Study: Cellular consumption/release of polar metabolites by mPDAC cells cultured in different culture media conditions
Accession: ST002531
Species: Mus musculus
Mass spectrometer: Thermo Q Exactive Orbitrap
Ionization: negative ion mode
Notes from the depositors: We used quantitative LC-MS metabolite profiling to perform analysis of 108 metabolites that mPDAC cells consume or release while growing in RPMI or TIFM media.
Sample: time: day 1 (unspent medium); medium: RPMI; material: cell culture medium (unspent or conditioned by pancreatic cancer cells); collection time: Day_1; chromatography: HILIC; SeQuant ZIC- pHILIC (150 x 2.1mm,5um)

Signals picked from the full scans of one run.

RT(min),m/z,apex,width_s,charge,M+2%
10.60,197.041,4.1e4,24,-,-
10.60,865.180,3.9e4,11,-,-
10.60,157.052,3.6e4,44,-,-
10.60,423.938,3.5e4,10,-,-
10.60,369.978,3.5e4,17,-,-
10.60,315.090,3.4e4,12,-,-
10.60,132.018,3.0e4,13,-,-
10.60,168.752,2.8e4,30,-,-
10.60,225.038,2.8e4,8,-,-
10.60,638.237,2.4e4,19,-,-
10.62,273.096,2.2e5,11,-,-
10.62,137.042,1.9e5,14,-,-
10.62,88.041,1.2e5,15,-,-
10.62,179.031,1.2e5,12,-,-
10.62,137.048,7.3e4,9,-,-
10.62,287.052,6.0e4,12,-,-
10.62,523.373,4.6e4,19,-,-
10.62,350.357,3.7e4,13,-,-
10.62,140.244,3.3e4,13,-,-
10.62,130.846,2.4e4,31,-,-
10.62,121.884,2.3e4,15,-,-
10.62,91.023,2.3e4,11,-,-
10.62,97.521,2.2e4,30,-,-
10.62,79.106,1.9e4,28,-,-
10.64,118.034,1.8e5,12,-,-
10.64,269.083,1.3e5,11,-,-
10.64,436.059,9.0e4,13,-,-
10.64,317.061,7.3e4,12,-,-
10.64,454.113,7.1e4,7,-,-
10.64,313.047,6.1e4,11,-,-
10.64,209.061,5.1e4,15,-,-
10.64,222.064,3.7e4,12,-,-
10.64,85.250,2.7e4,14,-,-
10.64,335.029,2.4e4,10,-,-
10.64,436.952,2.3e4,16,-,-
10.64,201.636,2.3e4,21,-,-
10.64,287.174,2.1e4,22,-,-
10.64,98.823,2.0e4,7,-,-
10.64,227.528,2.0e4,18,-,-
10.64,88.989,1.9e4,14,-,-
10.64,85.194,1.9e4,9,-,-
10.66,154.013,7.8e4,18,-,-
10.66,450.099,7.6e4,8,-,-
10.66,191.021,7.5e4,31,-,-
10.66,114.020,7.1e4,15,-,-
10.66,144.068,6.4e4,63,-,-
10.66,133.028,5.3e4,15,-,-
10.66,123.038,5.1e4,14,-,-
10.66,339.043,3.6e4,11,-,-
10.66,413.986,3.6e4,12,-,-
10.66,389.986,2.9e4,23,-,-
10.66,384.526,2.8e4,12,-,-
10.66,143.072,2.6e4,14,-,-
10.66,240.019,2.4e4,12,-,-
10.66,126.021,2.1e4,18,-,-
10.66,93.007,1.9e4,17,-,-
10.68,294.075,3.2e4,10,-,-
10.68,337.002,3.2e4,15,-,-
10.68,159.613,3.0e4,20,-,-
10.68,205.874,2.9e4,25,-,-
10.68,235.970,2.8e4,10,-,-
10.68,132.016,2.8e4,18,-,-
10.68,176.458,2.1e4,25,-,-
10.68,188.482,2.1e4,8,-,-
10.68,138.029,2.0e4,5,-,-
10.68,115.935,1.9e4,11,-,-
10.68,206.048,1.9e4,11,-,-
10.68,271.411,1.8e4,7,-,-
10.70,312.008,1.1e5,19,-,-
10.70,198.020,8.4e4,17,-,-
10.70,220.028,5.2e4,14,-,-
10.70,138.024,2.8e4,8,-,-
10.70,273.885,2.7e4,10,-,-
10.70,224.307,2.4e4,10,-,-
10.70,75.037,2.3e4,7,-,-
10.70,144.137,1.9e4,75,-,-
10.70,94.774,1.8e4,14,-,-
10.72,115.004,1.1e5,6,-,-
10.72,383.976,1.0e5,21,-,-
10.72,196.040,6.6e4,12,-,-
10.72,320.996,4.2e4,8,-,-
10.72,295.000,3.6e4,11,-,-
10.72,103.016,2.0e4,36,-,-
10.74,311.011,1.7e5,20,1,-
10.74,309.008,5.1e4,19,-,-
10.74,307.994,4.4e4,24,-,-
10.74,865.172,4.0e4,14,-,-
10.74,263.992,3.9e4,10,-,-
10.74,199.001,3.7e4,61,-,-
10.74,385.042,3.4e4,11,-,-
10.74,73.030,3.0e4,23,-,-
10.74,87.046,3.0e4,10,-,-
10.74,362.998,2.4e4,10,-,-
10.74,194.006,2.3e4,17,-,-
10.76,308.101,2.0e5,12,1,-
10.76,166.016,8.9e4,8,-,-
10.76,353.152,8.6e4,16,-,-
10.76,306.997,6.9e4,19,-,-
10.76,117.058,5.0e4,10,-,-
10.76,197.959,4.7e4,72,-,-
